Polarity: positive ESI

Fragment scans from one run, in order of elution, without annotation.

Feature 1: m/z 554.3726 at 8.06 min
554.371 (100), 552.396 (2), 551.897 (1), 543.881 (1), 543.381 (2), 417.243 (2), 243.151 (1), 232.128 (1), 188.102 (1), 177.112 (2), 155.098 (1), 133.085 (5), 89.060 (5), 85.102 (1)

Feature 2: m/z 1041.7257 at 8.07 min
1041.725 (100), 1038.775 (1), 1037.768 (2), 89.059 (1)

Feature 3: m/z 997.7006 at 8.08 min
997.700 (100), 994.757 (1), 993.745 (2), 133.085 (1)

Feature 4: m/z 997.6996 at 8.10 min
997.700 (100), 993.742 (1), 993.672 (1)

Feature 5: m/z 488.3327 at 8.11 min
488.333 (100), 485.319 (1), 481.258 (1), 477.344 (2), 351.200 (2), 221.136 (1), 199.126 (2), 177.112 (4), 155.099 (1), 146.093 (1), 133.085 (5), 102.067 (1), 89.060 (5), 80.055 (1)

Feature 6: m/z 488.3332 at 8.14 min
488.332 (100), 482.260 (1), 477.841 (1), 477.342 (1), 362.226 (1), 233.114 (1), 232.126 (1), 199.126 (1), 177.113 (5), 155.098 (3), 133.086 (5), 124.081 (1), 89.061 (3), 85.102 (1)

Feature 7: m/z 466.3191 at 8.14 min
466.318 (100), 464.432 (3), 311.312 (1), 310.309 (4), 221.138 (2), 199.124 (3), 188.100 (2), 177.110 (3), 166.092 (2), 155.095 (2), 133.087 (7), 111.071 (2), 102.067 (1), 89.061 (7)

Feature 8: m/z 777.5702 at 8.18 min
777.570 (100), 773.614 (1)

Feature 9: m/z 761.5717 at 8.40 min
761.574 (100), 759.553 (37), 758.529 (16), 757.626 (8), 757.570 (10), 757.468 (7), 407.351 (7), 257.146 (6), 233.178 (8), 176.144 (6), 175.129 (6), 166.124 (6), 149.867 (13), 117.090 (8)

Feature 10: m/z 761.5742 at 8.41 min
761.572 (100), 759.547 (18), 758.513 (12), 758.003 (5), 757.610 (7), 429.314 (4), 309.232 (6), 291.223 (4), 233.175 (7), 175.134 (4), 166.130 (8), 117.093 (7), 89.061 (4), 87.045 (7)

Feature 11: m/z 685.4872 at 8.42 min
685.495 (100), 683.958 (10), 683.548 (11), 683.502 (26), 682.460 (13), 665.524 (8), 425.258 (6), 371.117 (9), 282.280 (6), 267.122 (8), 235.159 (7), 227.142 (6), 207.035 (6), 80.054 (6)

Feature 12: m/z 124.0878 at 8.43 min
124.087 (100), 97.075 (2)

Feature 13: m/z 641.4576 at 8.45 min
641.462 (100), 639.516 (7), 639.409 (7), 638.930 (4), 638.582 (4), 638.495 (5), 638.408 (5), 637.659 (3), 621.487 (4), 587.218 (4), 479.274 (4), 469.311 (3), 415.293 (3), 283.260 (3)

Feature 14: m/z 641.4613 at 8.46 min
641.457 (100), 639.496 (5), 639.429 (8), 639.361 (4), 638.744 (3), 638.532 (4), 638.470 (6), 589.394 (3), 537.327 (4), 383.213 (3), 181.136 (3), 161.102 (3), 137.105 (3), 117.090 (4)

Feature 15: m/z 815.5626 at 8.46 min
815.556 (100), 813.576 (13), 813.079 (4), 812.599 (6), 812.556 (4), 811.579 (5), 811.551 (5), 559.317 (4), 365.234 (5), 275.200 (4), 233.172 (6), 157.106 (5), 153.094 (5), 117.094 (8)

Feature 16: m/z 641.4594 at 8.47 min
641.465 (100), 639.465 (10), 639.411 (6), 638.472 (5), 613.347 (6), 577.095 (4), 560.405 (4), 409.350 (4), 311.299 (5), 283.263 (4), 213.114 (5), 188.119 (4), 183.108 (5), 85.076 (4)

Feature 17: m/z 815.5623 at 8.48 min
815.560 (100), 813.613 (10), 813.559 (9), 813.072 (9), 812.619 (4), 812.577 (7), 812.068 (7), 811.557 (5), 537.221 (5), 349.254 (5), 291.213 (5), 137.098 (4), 117.089 (4), 99.078 (6)

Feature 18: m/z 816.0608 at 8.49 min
816.060 (100), 814.548 (11), 814.095 (4), 813.667 (3), 813.578 (14), 813.089 (3), 812.600 (7), 797.522 (4), 677.459 (3), 575.431 (4), 357.136 (3), 291.216 (3), 233.167 (3), 227.124 (3)

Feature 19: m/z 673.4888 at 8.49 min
673.487 (100), 671.514 (39), 671.477 (27), 671.435 (18), 671.326 (11), 670.943 (11), 670.493 (17), 653.501 (22), 512.403 (11), 483.402 (14), 419.232 (11), 387.233 (12), 369.227 (17), 227.127 (16)

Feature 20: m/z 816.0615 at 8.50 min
816.062 (100), 814.557 (20), 814.078 (5), 813.587 (16), 813.531 (11), 812.572 (17), 812.525 (7), 795.573 (7), 738.512 (5), 656.877 (5), 506.344 (5), 481.257 (5), 182.087 (5), 117.083 (6)

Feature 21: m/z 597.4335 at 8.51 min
597.433 (100), 595.535 (7), 595.489 (7), 595.454 (7), 595.384 (7), 579.553 (8), 577.454 (6), 411.349 (5), 325.310 (5), 317.173 (9), 296.258 (8), 282.277 (6), 224.173 (5), 117.090 (7)

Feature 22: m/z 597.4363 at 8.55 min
597.433 (100), 595.538 (18), 595.453 (15), 595.412 (8), 595.129 (8), 595.043 (7), 594.350 (8), 576.450 (11), 445.467 (8), 407.368 (9), 326.300 (15), 317.168 (18), 311.292 (9), 282.284 (13)

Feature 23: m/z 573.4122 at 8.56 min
573.416 (100), 571.456 (19), 571.401 (14), 570.447 (7), 570.383 (5), 320.193 (8), 319.189 (26), 318.176 (16), 317.172 (47), 196.145 (5), 183.107 (6), 137.108 (5), 131.089 (5), 81.030 (5)

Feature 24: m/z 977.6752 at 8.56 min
977.676 (100), 976.075 (7), 975.723 (8), 975.642 (14), 975.216 (7), 974.667 (9), 973.712 (5), 973.650 (12), 890.536 (6), 746.539 (6), 604.452 (6), 469.332 (6), 309.172 (6), 225.112 (8)

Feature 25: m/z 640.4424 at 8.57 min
640.440 (100), 638.613 (10), 638.497 (11), 638.460 (17), 637.495 (13), 637.449 (14), 637.410 (12), 637.279 (9), 282.282 (9), 267.160 (10), 233.176 (11), 177.139 (9), 117.090 (25), 99.080 (9)

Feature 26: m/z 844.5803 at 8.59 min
844.576 (100), 842.611 (37), 842.122 (13), 841.589 (17), 841.522 (8), 685.483 (8), 398.287 (10), 333.226 (8), 295.205 (9), 233.174 (10), 189.161 (7), 159.135 (7), 133.082 (7), 101.098 (11)

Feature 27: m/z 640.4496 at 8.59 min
640.447 (100), 638.934 (18), 638.496 (18), 638.462 (13), 637.499 (18), 447.292 (13), 438.275 (17), 411.362 (42), 387.444 (12), 311.300 (11), 277.200 (11), 204.145 (12), 175.097 (14), 115.070 (13)

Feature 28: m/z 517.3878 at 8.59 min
517.384 (100), 515.434 (18), 515.380 (20), 514.417 (26), 451.428 (9), 311.299 (10), 299.135 (8), 233.117 (17), 213.186 (9), 202.843 (8), 195.059 (8), 179.070 (8), 161.116 (8), 125.058 (8)

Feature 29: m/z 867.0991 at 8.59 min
867.098 (100), 865.584 (19), 864.614 (19), 863.629 (22), 863.551 (9), 862.555 (5), 621.408 (5), 605.514 (6), 290.711 (5), 273.182 (5), 269.224 (5), 267.249 (6), 146.097 (6), 117.091 (6)

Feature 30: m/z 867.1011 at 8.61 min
867.099 (100), 865.593 (29), 865.448 (8), 864.639 (24), 864.589 (17), 864.081 (9), 863.634 (40), 858.321 (8), 853.598 (8), 823.102 (9), 262.199 (9), 179.096 (8), 159.118 (8), 133.090 (8)
